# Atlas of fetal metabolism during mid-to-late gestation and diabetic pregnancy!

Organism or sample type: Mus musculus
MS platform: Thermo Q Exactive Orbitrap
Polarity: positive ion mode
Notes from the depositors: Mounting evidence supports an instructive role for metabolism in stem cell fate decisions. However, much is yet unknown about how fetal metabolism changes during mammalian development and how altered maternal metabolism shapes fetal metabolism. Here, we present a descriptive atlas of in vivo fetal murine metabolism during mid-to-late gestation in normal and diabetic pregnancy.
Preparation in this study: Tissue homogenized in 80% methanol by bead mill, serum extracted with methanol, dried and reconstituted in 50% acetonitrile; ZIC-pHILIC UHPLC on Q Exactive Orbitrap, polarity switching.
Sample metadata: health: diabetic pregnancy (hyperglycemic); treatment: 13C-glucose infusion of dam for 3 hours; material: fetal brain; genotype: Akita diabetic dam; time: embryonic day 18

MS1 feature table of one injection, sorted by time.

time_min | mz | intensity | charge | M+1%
6.31 | 102.092 | 4.6e4 | - | -
6.31 | 274.187 | 3.7e4 | - | -
6.31 | 149.026 | 2.9e4 | - | -
6.31 | 118.052 | 2.6e4 | - | -
6.31 | 233.149 | 2.6e4 | - | -
6.31 | 441.209 | 2.4e4 | - | -
6.36 | 160.109 | 1.2e5 | - | -
6.36 | 212.083 | 1.1e5 | - | -
6.36 | 175.046 | 9.3e4 | - | -
6.36 | 146.124 | 6.9e4 | - | -
6.36 | 386.194 | 6.4e4 | - | -
6.36 | 175.132 | 6.3e4 | - | -
6.36 | 349.207 | 5.9e4 | - | -
6.36 | 176.105 | 5.5e4 | - | -
6.36 | 175.058 | 3.9e4 | - | -
6.36 | 364.116 | 3.9e4 | - | -
6.36 | 100.076 | 3.3e4 | - | -
6.36 | 472.239 | 2.9e4 | - | -
6.36 | 166.107 | 2.5e4 | - | -
6.41 | 150.076 | 9.9e4 | - | -
6.41 | 146.164 | 9.2e4 | - | -
6.41 | 144.102 | 7.0e4 | - | -
6.41 | 193.094 | 6.5e4 | - | -
6.41 | 247.128 | 6.5e4 | - | -
6.41 | 596.215 | 5.8e4 | - | -
6.41 | 136.062 | 3.6e4 | - | -
6.41 | 414.139 | 3.0e4 | - | -
6.41 | 217.107 | 3.0e4 | - | -
6.41 | 188.128 | 2.8e4 | - | -
6.41 | 165.113 | 2.7e4 | - | -
6.41 | 123.055 | 2.5e4 | - | -
6.47 | 256.165 | 8.8e4 | - | -
6.47 | 279.118 | 8.2e4 | - | -
6.47 | 219.026 | 7.6e4 | - | -
6.47 | 145.049 | 7.4e4 | - | -
6.47 | 398.130 | 7.0e4 | - | -
6.47 | 139.018 | 6.8e4 | - | -
6.47 | 206.063 | 6.8e4 | - | -
6.47 | 209.072 | 5.5e4 | - | -
6.47 | 160.060 | 5.3e4 | - | -
6.47 | 112.076 | 5.0e4 | - | -
6.47 | 129.066 | 4.9e4 | - | -
6.47 | 175.101 | 4.4e4 | - | -
6.47 | 158.081 | 4.0e4 | - | -
6.47 | 116.143 | 3.1e4 | - | -
6.47 | 238.092 | 2.6e4 | - | -
6.47 | 170.068 | 2.6e4 | - | -
6.47 | 302.070 | 2.5e4 | - | -
6.47 | 401.247 | 2.5e4 | - | -
6.47 | 220.081 | 1.7e4 | - | -
6.52 | 269.039 | 1.7e5 | - | -
6.52 | 162.076 | 9.8e4 | - | -
6.52 | 270.119 | 4.8e4 | - | -
6.52 | 213.016 | 4.8e4 | - | -
6.52 | 176.091 | 4.8e4 | - | -
6.52 | 230.042 | 4.2e4 | - | -
6.52 | 277.089 | 4.1e4 | - | -
6.52 | 419.137 | 4.1e4 | - | -
6.52 | 156.102 | 3.5e4 | - | -
6.52 | 480.127 | 3.1e4 | - | -
6.52 | 207.066 | 2.6e4 | - | -
6.52 | 85.029 | 2.0e4 | - | -
6.57 | 167.048 | 2.3e5 | - | -
6.57 | 275.134 | 9.0e4 | - | -
6.57 | 76.040 | 7.0e4 | - | -
6.57 | 254.069 | 6.4e4 | - | -
6.57 | 262.128 | 5.8e4 | - | -
6.57 | 240.142 | 5.7e4 | - | -
6.57 | 344.089 | 5.4e4 | - | -
6.57 | 342.201 | 4.4e4 | - | -
6.57 | 104.099 | 3.4e4 | - | -
6.57 | 168.069 | 2.9e4 | - | -
6.57 | 190.118 | 2.7e4 | - | -
6.57 | 196.073 | 2.7e4 | - | -
6.57 | 104.082 | 2.2e4 | - | -
6.57 | 244.117 | 2.2e4 | - | -
6.57 | 158.117 | 2.0e4 | - | -
6.57 | 413.097 | 1.9e4 | - | -
6.57 | 276.155 | 1.8e4 | - | -
6.57 | 127.039 | 1.6e4 | - | -
6.57 | 118.100 | 1.6e4 | - | -
6.62 | 212.126 | 1.4e5 | - | -
6.62 | 168.077 | 7.6e4 | - | -
6.62 | 330.129 | 4.9e4 | - | -
6.62 | 230.114 | 4.4e4 | - | -
6.62 | 220.064 | 3.6e4 | - | -
6.62 | 230.027 | 3.1e4 | - | -
6.62 | 305.127 | 3.0e4 | - | -
6.62 | 250.074 | 2.9e4 | - | -
6.62 | 127.050 | 2.9e4 | - | -
6.62 | 272.133 | 2.3e4 | - | -
6.67 | 192.050 | 2.3e5 | 1 | 7
6.67 | 322.106 | 1.7e5 | 1 | 14
6.67 | 225.071 | 1.5e5 | - | -
6.67 | 286.139 | 1.3e5 | 1 | 18
6.67 | 204.098 | 1.3e5 | - | -
6.67 | 210.061 | 7.6e4 | - | -
6.67 | 248.112 | 7.5e4 | - | -
6.67 | 183.043 | 6.8e4 | - | -
6.67 | 286.149 | 6.5e4 | - | -
6.67 | 351.158 | 5.6e4 | - | -
6.67 | 186.096 | 4.7e4 | - | -
6.67 | 304.086 | 4.5e4 | - | -
6.67 | 208.045 | 4.3e4 | - | -
6.67 | 104.042 | 3.9e4 | - | -
6.67 | 209.077 | 3.7e4 | - | -
6.67 | 174.040 | 3.4e4 | - | -
6.67 | 487.212 | 2.5e4 | - | -
6.67 | 218.102 | 2.1e4 | - | -
6.67 | 360.139 | 1.8e4 | - | -
6.67 | 190.050 | 1.8e4 | - | -
6.67 | 133.032 | 1.7e4 | - | -
6.67 | 329.100 | 1.5e4 | - | -
6.73 | 241.129 | 2.0e5 | 1 | 13
6.73 | 189.106 | 1.5e5 | - | -
6.73 | 208.078 | 1.1e5 | - | -
6.73 | 221.042 | 1.1e5 | - | -
6.73 | 440.205 | 9.9e4 | - | -
6.73 | 176.128 | 9.2e4 | - | -
6.73 | 165.076 | 8.6e4 | - | -
6.73 | 384.149 | 8.3e4 | - | -
6.73 | 192.065 | 8.3e4 | - | -
6.73 | 416.155 | 5.7e4 | - | -
6.73 | 309.041 | 5.4e4 | - | -
6.73 | 190.082 | 5.2e4 | - | -
6.73 | 387.147 | 4.8e4 | - | -
6.73 | 206.133 | 4.3e4 | - | -
6.73 | 210.085 | 4.3e4 | - | -
6.73 | 147.065 | 3.9e4 | - | -
6.73 | 226.108 | 3.2e4 | - | -
6.73 | 332.074 | 3.2e4 | - | -
6.73 | 209.082 | 3.2e4 | - | -
6.73 | 129.055 | 2.8e4 | - | -
6.73 | 401.176 | 2.6e4 | - | -
6.73 | 193.133 | 2.0e4 | - | -
6.73 | 192.086 | 1.9e4 | - | -
6.73 | 274.175 | 1.9e4 | - | -
6.73 | 229.080 | 1.4e4 | - | -
6.78 | 212.061 | 1.8e5 | - | -
6.78 | 288.138 | 1.7e5 | - | -
6.78 | 255.117 | 1.7e5 | - | -
6.78 | 406.131 | 1.7e5 | 1 | 17
6.78 | 120.079 | 1.5e5 | - | -
6.78 | 254.114 | 1.2e5 | - | -
6.78 | 212.086 | 1.2e5 | - | -
6.78 | 228.107 | 9.4e4 | - | -
6.78 | 277.099 | 7.6e4 | 1 | 29
6.78 | 89.108 | 4.3e4 | - | -
6.78 | 212.138 | 4.3e4 | - | -
6.78 | 387.018 | 4.2e4 | - | -
6.78 | 345.168 | 3.7e4 | - | -
6.78 | 441.154 | 3.6e4 | - | -
6.78 | 261.137 | 3.3e4 | - | -
6.78 | 301.142 | 3.2e4 | - | -
6.78 | 104.059 | 3.0e4 | - | -
6.78 | 372.083 | 2.9e4 | - | -
6.78 | 422.104 | 2.8e4 | - | -
6.78 | 320.074 | 2.0e4 | - | -
6.83 | 304.100 | 1.9e5 | 1 | 28
6.83 | 205.118 | 1.7e5 | - | -
6.83 | 253.111 | 1.6e5 | - | -
6.83 | 302.144 | 1.6e5 | - | -
6.83 | 212.084 | 1.6e5 | - | -
6.83 | 174.076 | 1.4e5 | - | -
6.83 | 314.084 | 1.3e5 | - | -
6.83 | 280.109 | 9.1e4 | - | -
6.83 | 285.128 | 7.0e4 | - | -
6.83 | 202.068 | 6.8e4 | - | -
6.83 | 260.171 | 6.3e4 | - | -
6.83 | 256.121 | 5.5e4 | - | -
6.83 | 164.029 | 5.5e4 | - | -
6.83 | 212.108 | 5.4e4 | - | -
6.83 | 120.056 | 5.1e4 | - | -
6.83 | 219.097 | 4.9e4 | - | -
6.83 | 257.124 | 4.7e4 | - | -
6.83 | 310.120 | 4.7e4 | - | -
6.83 | 503.207 | 4.4e4 | - | -
6.83 | 212.136 | 4.4e4 | - | -
6.83 | 402.189 | 4.1e4 | - | -
6.83 | 187.107 | 4.0e4 | - | -
6.83 | 234.097 | 3.7e4 | - | -
6.83 | 252.144 | 3.2e4 | - | -
6.83 | 191.073 | 3.0e4 | - | -
6.83 | 212.117 | 2.8e4 | - | -
6.83 | 196.080 | 2.7e4 | - | -
6.83 | 236.113 | 2.5e4 | - | -
6.83 | 317.153 | 1.6e4 | - | -
6.89 | 429.171 | 2.3e5 | 1 | 15
6.89 | 142.047 | 2.0e5 | - | -
6.89 | 292.102 | 1.2e5 | - | -
6.89 | 358.196 | 1.1e5 | - | -
6.89 | 213.085 | 9.0e4 | - | -
6.89 | 198.043 | 8.6e4 | - | -
6.89 | 86.061 | 8.3e4 | - | -
6.89 | 181.033 | 7.5e4 | - | -
6.89 | 186.106 | 6.9e4 | - | -
6.89 | 236.073 | 6.4e4 | - | -
6.89 | 411.160 | 6.1e4 | - | -
6.89 | 300.128 | 6.0e4 | - | -
6.89 | 181.090 | 5.9e4 | - | -
6.89 | 380.150 | 5.7e4 | - | -
6.89 | 250.085 | 4.3e4 | - | -
6.89 | 392.120 | 4.1e4 | - | -
6.89 | 200.103 | 4.0e4 | - | -
6.89 | 311.108 | 3.5e4 | - | -
6.89 | 268.084 | 3.5e4 | - | -
6.89 | 179.064 | 2.6e4 | - | -
6.89 | 142.086 | 2.6e4 | - | -
6.89 | 382.199 | 2.5e4 | - | -
6.89 | 104.043 | 2.4e4 | - | -
6.94 | 279.047 | 1.8e5 | - | -
6.94 | 212.014 | 1.5e5 | - | -
6.94 | 212.178 | 1.5e5 | - | -
6.94 | 121.063 | 1.4e5 | - | -
6.94 | 189.087 | 1.1e5 | - | -
6.94 | 302.134 | 1.1e5 | - | -
6.94 | 474.160 | 9.3e4 | - | -
6.94 | 120.058 | 8.4e4 | - | -
6.94 | 401.213 | 8.2e4 | - | -
6.94 | 120.073 | 7.7e4 | - | -
6.94 | 290.134 | 7.6e4 | - | -
6.94 | 218.150 | 6.4e4 | - | -
6.94 | 148.060 | 6.0e4 | - | -
6.94 | 308.090 | 5.2e4 | - | -
6.94 | 212.112 | 5.1e4 | - | -
6.94 | 294.117 | 4.6e4 | - | -
6.94 | 84.045 | 4.4e4 | - | -
6.94 | 344.154 | 4.0e4 | - | -
6.94 | 245.113 | 3.4e4 | - | -
6.94 | 231.097 | 2.5e4 | - | -
6.99 | 269.133 | 2.2e5 | - | -
6.99 | 258.170 | 2.1e5 | - | -
6.99 | 219.134 | 1.9e5 | - | -
6.99 | 104.107 | 1.6e5 | - | -
6.99 | 385.154 | 1.2e5 | - | -
6.99 | 146.165 | 8.3e4 | - | -
6.99 | 240.107 | 5.6e4 | - | -
6.99 | 98.983 | 4.7e4 | - | -
7.04 | 223.081 | 1.8e5 | - | -
7.04 | 98.984 | 1.6e5 | - | -
7.09 | 261.605 | 2.2e5 | - | -
7.09 | 283.110 | 2.0e5 | - | -
7.09 | 446.160 | 2.0e5 | - | -
7.09 | 86.096 | 1.8e5 | - | -
7.09 | 343.154 | 1.8e5 | - | -
7.09 | 71.073 | 1.4e5 | - | -
7.14 | 633.155 | 2.0e5 | - | -
7.19 | 257.994 | 1.7e5 | - | -
7.24 | 257.080 | 2.2e5 | - | -
7.24 | 249.155 | 2.1e5 | - | -
7.24 | 520.249 | 1.8e5 | - | -
7.24 | 301.126 | 1.8e5 | - | -
7.29 | 468.107 | 1.9e5 | - | -
7.29 | 508.139 | 1.6e5 | - | -
7.34 | 127.019 | 2.3e5 | - | -
7.34 | 91.287 | 1.8e5 | - | -
7.34 | 90.046 | 1.6e5 | - | -
7.34 | 628.075 | 1.5e5 | - | -
7.34 | 91.286 | 1.0e5 | - | -
7.34 | 115.050 | 9.3e4 | - | -
7.39 | 263.098 | 2.1e5 | - | -
7.39 | 252.034 | 1.6e5 | - | -
7.39 | 250.992 | 1.4e5 | - | -
7.44 | 520.085 | 1.7e5 | - | -
7.44 | 251.142 | 1.4e5 | - | -
7.44 | 397.104 | 1.3e5 | - | -
7.44 | 485.070 | 1.0e5 | - | -
7.54 | 123.055 | 1.8e5 | - | -
7.54 | 130.034 | 1.7e5 | - | -
7.54 | 772.148 | 1.5e5 | - | -
7.54 | 73.790 | 7.7e4 | - | -
7.59 | 192.050 | 1.2e5 | - | -
7.59 | 169.058 | 1.2e5 | - | -
7.64 | 177.039 | 1.5e5 | - | -
7.64 | 152.093 | 1.4e5 | - | -
7.69 | 130.011 | 1.9e5 | - | -
7.69 | 358.163 | 1.8e5 | - | -
7.69 | 130.066 | 1.4e5 | - | -
7.69 | 161.128 | 1.4e5 | - | -
7.69 | 349.117 | 8.6e4 | - | -
7.69 | 282.278 | 7.7e4 | - | -
7.69 | 212.128 | 6.2e4 | - | -
7.74 | 89.051 | 2.3e5 | - | -
7.74 | 250.139 | 2.0e5 | - | -
7.74 | 151.069 | 1.7e5 | - | -
7.74 | 229.085 | 1.6e5 | - | -
7.74 | 308.150 | 8.5e4 | - | -
7.74 | 307.949 | 8.4e4 | - | -
7.79 | 266.123 | 2.0e5 | 1 | 21
7.79 | 152.073 | 1.4e5 | - | -
7.79 | 104.079 | 1.4e5 | - | -
7.79 | 270.064 | 1.1e5 | - | -
7.79 | 179.048 | 1.0e5 | - | -
7.79 | 87.023 | 4.5e4 | - | -
7.84 | 391.137 | 1.5e5 | - | -
7.84 | 330.072 | 1.5e5 | - | -
7.84 | 523.146 | 1.4e5 | - | -
7.84 | 293.134 | 1.0e5 | - | -
7.84 | 293.091 | 9.8e4 | - | -
7.84 | 431.118 | 7.8e4 | - | -
7.84 | 342.201 | 7.7e4 | - | -
7.84 | 272.143 | 6.1e4 | - | -
7.89 | 98.983 | 1.5e5 | - | -
7.89 | 273.074 | 1.3e5 | - | -
7.89 | 319.126 | 1.2e5 | - | -
7.89 | 616.171 | 8.4e4 | - | -
7.89 | 305.101 | 7.6e4 | - | -
7.89 | 128.071 | 7.2e4 | - | -
7.89 | 297.147 | 7.0e4 | - | -
7.89 | 486.281 | 5.0e4 | - | -
7.94 | 287.136 | 2.3e5 | - | -
7.94 | 104.085 | 2.3e5 | - | -
7.94 | 104.063 | 1.5e5 | - | -
7.94 | 104.078 | 1.4e5 | - | -
7.94 | 435.127 | 1.3e5 | - | -
7.94 | 330.142 | 1.1e5 | - | -
7.94 | 150.075 | 5.5e4 | - | -
7.98 | 309.087 | 2.4e5 | - | -
7.98 | 106.075 | 2.2e5 | - | -
7.98 | 198.052 | 2.1e5 | - | -
7.98 | 339.142 | 1.7e5 | - | -
7.98 | 175.071 | 1.2e5 | - | -
7.98 | 477.160 | 1.1e5 | - | -
7.98 | 150.018 | 8.4e4 | - | -
7.98 | 80.973 | 7.6e4 | - | -
7.98 | 524.144 | 5.6e4 | - | -
8.03 | 550.204 | 2.1e5 | - | -
8.03 | 86.096 | 1.5e5 | - | -
8.03 | 103.059 | 8.5e4 | - | -
8.03 | 97.992 | 6.7e4 | - | -
8.03 | 91.784 | 6.3e4 | - | -
8.08 | 148.054 | 1.8e5 | - | -
8.08 | 582.210 | 1.5e5 | - | -
8.08 | 425.043 | 7.3e4 | - | -
8.08 | 513.138 | 7.1e4 | - | -
8.08 | 91.286 | 6.6e4 | - | -
8.08 | 345.105 | 5.7e4 | - | -
8.08 | 146.165 | 4.9e4 | - | -
8.14 | 301.126 | 1.8e5 | - | -
8.14 | 246.079 | 1.3e5 | - | -
8.14 | 389.120 | 1.1e5 | - | -
8.14 | 164.091 | 9.7e4 | - | -
8.14 | 331.069 | 8.1e4 | - | -
8.14 | 149.015 | 7.9e4 | - | -
8.14 | 104.107 | 3.3e4 | - | -
8.19 | 222.029 | 1.3e5 | - | -
8.19 | 336.140 | 1.3e5 | - | -
8.19 | 198.084 | 7.9e4 | - | -
8.19 | 384.114 | 7.3e4 | - | -
8.19 | 113.071 | 6.6e4 | - | -
8.24 | 279.118 | 1.9e5 | - | -
8.24 | 116.034 | 1.3e5 | - | -
8.24 | 359.120 | 1.2e5 | - | -
8.24 | 88.040 | 1.2e5 | - | -
8.24 | 330.072 | 8.4e4 | - | -
8.24 | 263.049 | 7.7e4 | - | -
8.24 | 177.100 | 7.6e4 | - | -
8.24 | 119.090 | 5.6e4 | - | -
8.24 | 298.096 | 4.6e4 | - | -
8.24 | 129.066 | 4.3e4 | - | -
8.24 | 387.190 | 4.1e4 | - | -
8.24 | 71.073 | 3.8e4 | - | -
8.24 | 111.055 | 2.9e4 | - | -
8.29 | 428.178 | 1.2e5 | - | -
8.29 | 176.077 | 9.2e4 | - | -
8.29 | 137.055 | 7.9e4 | - | -
8.29 | 176.166 | 7.7e4 | - | -
8.29 | 176.042 | 5.5e4 | - | -
8.29 | 485.128 | 4.8e4 | - | -
8.29 | 125.071 | 3.4e4 | - | -
8.34 | 378.069 | 2.1e5 | - | -
8.34 | 360.149 | 1.6e5 | - | -
8.34 | 264.047 | 8.2e4 | - | -
8.34 | 221.112 | 8.2e4 | - | -
8.34 | 661.127 | 7.4e4 | - | -
8.34 | 275.052 | 6.2e4 | - | -
8.34 | 184.114 | 5.1e4 | - | -
8.34 | 185.102 | 4.8e4 | - | -
8.34 | 284.052 | 3.5e4 | - | -
8.34 | 306.092 | 3.4e4 | - | -
8.34 | 560.078 | 3.3e4 | - | -
8.34 | 134.060 | 3.2e4 | - | -
8.39 | 195.003 | 2.1e5 | - | -
8.39 | 98.984 | 1.6e5 | - | -
8.39 | 306.058 | 1.6e5 | 1 | 33
8.39 | 302.063 | 1.4e5 | - | -
8.39 | 320.073 | 1.1e5 | - | -
8.39 | 511.096 | 1.1e5 | - | -
8.39 | 187.019 | 1.1e5 | - | -
8.39 | 112.051 | 1.0e5 | - | -
8.39 | 212.083 | 1.0e5 | - | -
8.39 | 345.034 | 9.4e4 | - | -
8.39 | 193.058 | 8.5e4 | - | -
8.39 | 88.113 | 7.5e4 | - | -
8.39 | 276.083 | 5.2e4 | - | -
8.39 | 263.087 | 4.2e4 | - | -
8.39 | 140.011 | 3.8e4 | - | -
8.39 | 322.080 | 3.6e4 | - | -
8.39 | 164.055 | 3.5e4 | - | -
8.39 | 360.060 | 2.8e4 | - | -
